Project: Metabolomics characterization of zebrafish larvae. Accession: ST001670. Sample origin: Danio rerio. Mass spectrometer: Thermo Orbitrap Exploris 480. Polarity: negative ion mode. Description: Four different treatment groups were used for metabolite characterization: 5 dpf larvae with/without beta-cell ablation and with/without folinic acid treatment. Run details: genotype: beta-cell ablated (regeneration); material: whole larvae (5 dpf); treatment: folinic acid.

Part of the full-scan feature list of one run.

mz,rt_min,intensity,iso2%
227.093,2.46,7.2e5,-
266.107,2.48,1.5e6,-
311.071,2.48,6.5e5,-
194.039,2.49,1.5e6,5
151.033,2.50,1.0e8,5
117.046,2.50,3.2e7,-
806.497,2.50,2.5e6,-
197.039,2.50,2.1e6,4
183.066,2.50,1.7e6,-
187.010,2.50,1.1e6,39
290.107,2.50,8.3e5,-
832.513,2.50,8.2e5,-
881.518,2.55,5.6e6,-
855.502,2.55,2.5e6,-
361.187,2.55,1.8e6,-
362.172,2.55,6.6e5,-
300.996,2.56,8.4e6,8
208.065,2.56,8.0e6,5
264.091,2.56,1.7e6,4
257.006,2.56,1.4e6,11
171.103,2.56,9.9e5,-
115.040,2.57,2.3e6,-
285.080,2.58,3.3e6,4
206.049,2.58,9.4e5,5
398.076,2.59,7.3e5,-
857.516,2.60,8.1e5,-
239.060,2.61,1.2e6,-
547.295,2.61,1.2e6,6
179.035,2.62,1.1e6,-
288.929,2.62,7.8e5,-
85.004,2.64,1.0e6,-
347.171,2.66,1.2e6,-
213.063,2.67,5.5e6,-
216.063,2.67,4.0e6,-
230.078,2.67,2.8e6,-
189.004,2.67,1.7e6,-
883.534,2.68,7.7e6,-
196.000,2.68,2.6e6,-
180.842,2.68,1.6e6,-
178.844,2.68,1.6e6,-
222.765,2.68,1.0e6,-
268.930,2.68,8.1e5,97
224.763,2.68,7.6e5,-
80.917,2.69,4.2e6,-
271.065,2.69,3.8e6,5
78.919,2.69,3.7e6,-
242.176,2.69,3.0e6,-
169.850,2.69,1.4e6,-
246.992,2.70,1.5e6,5
167.852,2.70,1.0e6,-
243.160,2.70,7.3e5,-
329.191,2.71,3.0e6,4
283.264,2.73,8.8e6,2
181.000,2.73,1.8e6,-
121.030,2.74,7.1e6,-
834.529,2.74,5.4e6,-
195.539,2.74,1.3e6,-
194.049,2.75,9.6e5,4
231.124,2.76,6.9e5,-
229.145,2.76,6.6e5,-
835.532,2.77,2.9e6,-
101.024,2.77,1.3e6,-
261.007,2.77,8.3e5,-
244.029,2.78,1.4e6,-
258.044,2.79,4.5e6,4
333.156,2.79,8.9e5,-
285.055,2.81,1.5e7,4
243.045,2.81,1.5e6,-
258.102,2.82,3.9e6,-
229.058,2.82,1.7e6,-
232.058,2.82,1.6e6,-
188.531,2.82,1.2e6,-
186.052,2.82,8.7e5,-
397.187,2.83,3.8e6,3
103.040,2.83,2.3e6,-
238.092,2.83,1.1e6,-
517.211,2.83,1.0e6,-
315.175,2.83,9.6e5,-
131.071,2.84,3.3e6,-
460.155,2.84,2.3e6,-
288.055,2.84,1.2e6,-
305.161,2.85,3.8e6,2
251.094,2.86,4.2e6,-
278.061,2.86,1.5e6,-
503.196,2.86,1.1e6,-
141.019,2.86,1.0e6,-
530.789,2.86,9.4e5,-
359.092,2.86,8.4e5,-
530.288,2.86,8.1e5,-
185.009,2.87,6.0e6,1
885.547,2.87,1.8e6,15
178.066,2.87,1.4e6,4
552.273,2.87,1.2e6,-
282.946,2.87,6.9e5,99
358.017,2.88,7.4e6,7
609.331,2.88,5.5e6,8
145.963,2.88,3.4e6,-
617.273,2.88,3.0e6,-
524.278,2.88,2.8e6,6
244.086,2.88,2.4e6,-
612.330,2.88,2.0e6,9
237.079,2.88,1.6e6,-
626.346,2.88,1.5e6,11
343.072,2.88,1.3e6,-
188.083,2.88,1.2e6,-
193.100,2.88,1.2e6,-
583.315,2.88,9.2e5,13
619.288,2.88,9.2e5,11
496.268,2.88,8.3e5,45
301.159,2.88,7.9e5,-
568.268,2.88,7.5e5,10
85.030,2.88,7.3e5,-
524.300,2.88,6.6e5,-
331.072,2.90,2.3e6,-
218.068,2.91,1.4e6,-
369.130,2.93,2.0e6,3
372.130,2.93,8.7e5,-
178.051,2.94,1.6e7,-
116.929,2.96,7.5e5,-
145.963,2.99,3.4e6,-
145.963,3.02,3.5e6,-
90.019,3.03,7.9e5,-
293.078,3.04,1.3e6,3
116.929,3.04,9.4e5,-
90.019,3.08,8.4e5,-
117.056,3.12,7.2e5,-
90.019,3.17,8.7e5,-
170.997,3.22,7.0e5,-
116.929,3.28,8.3e5,-
103.040,3.34,2.6e6,-
136.040,3.34,8.3e5,-
116.929,3.35,7.3e5,-
93.009,3.36,7.8e5,-
85.004,3.38,7.2e5,-
145.963,3.40,3.5e6,-
217.035,3.41,1.9e6,-
117.056,3.41,8.9e5,-
211.061,3.55,6.9e5,-
134.895,3.58,3.2e6,-
136.892,3.58,1.0e6,-
99.009,3.58,8.3e5,-
116.929,3.58,6.4e5,-
254.991,3.59,1.0e6,-
340.104,3.60,5.3e6,-
238.996,3.60,4.2e6,-
253.012,3.60,3.7e6,31
271.023,3.60,2.1e6,-
602.302,3.60,1.7e6,32
362.101,3.60,1.3e6,-
240.994,3.60,1.3e6,-
191.020,3.60,8.3e5,-
376.080,3.60,8.1e5,31
273.020,3.60,6.6e5,-
556.318,3.69,2.9e6,21
218.068,3.69,1.2e6,-
93.009,3.72,7.8e5,-
85.004,3.72,7.2e5,-
436.283,3.73,8.3e5,-
220.084,3.74,7.2e6,1
558.335,3.74,2.4e6,33
256.061,3.74,1.3e6,-
554.302,3.74,7.1e5,-
145.963,3.76,3.8e6,-
530.302,3.82,9.1e6,32
537.331,3.82,7.1e5,-
181.051,3.85,2.7e6,-
480.310,3.95,5.3e6,4
452.278,3.96,2.1e6,4
203.020,3.96,1.9e6,-
293.078,3.96,1.8e6,-
292.069,3.96,1.5e6,-
253.091,3.96,1.4e6,-
886.515,3.96,8.3e5,-
175.025,3.98,9.8e5,10
124.991,3.98,8.2e5,-
288.065,3.99,1.2e6,35
252.088,4.00,1.1e7,-
222.077,4.00,1.0e7,1
117.028,4.00,1.3e6,-
181.000,4.00,1.0e6,-
241.119,4.01,1.6e6,-
93.009,4.04,1.0e6,-
103.040,4.32,3.4e6,-
834.508,4.33,1.2e6,19
270.040,4.38,7.2e5,-
234.063,4.42,3.1e7,-
469.134,4.42,7.1e5,-
85.004,4.44,7.6e5,-
145.963,4.45,2.8e6,-
93.009,4.45,1.4e6,-
294.084,4.46,5.2e7,1
589.176,4.46,1.4e6,6
529.155,4.46,1.1e6,-
330.061,4.46,9.7e5,-
160.935,4.47,1.2e6,-
293.078,4.51,1.3e6,-
226.996,4.54,7.8e6,32
93.009,4.54,8.6e5,-
80.965,4.60,7.6e5,-
110.976,4.65,1.0e6,-
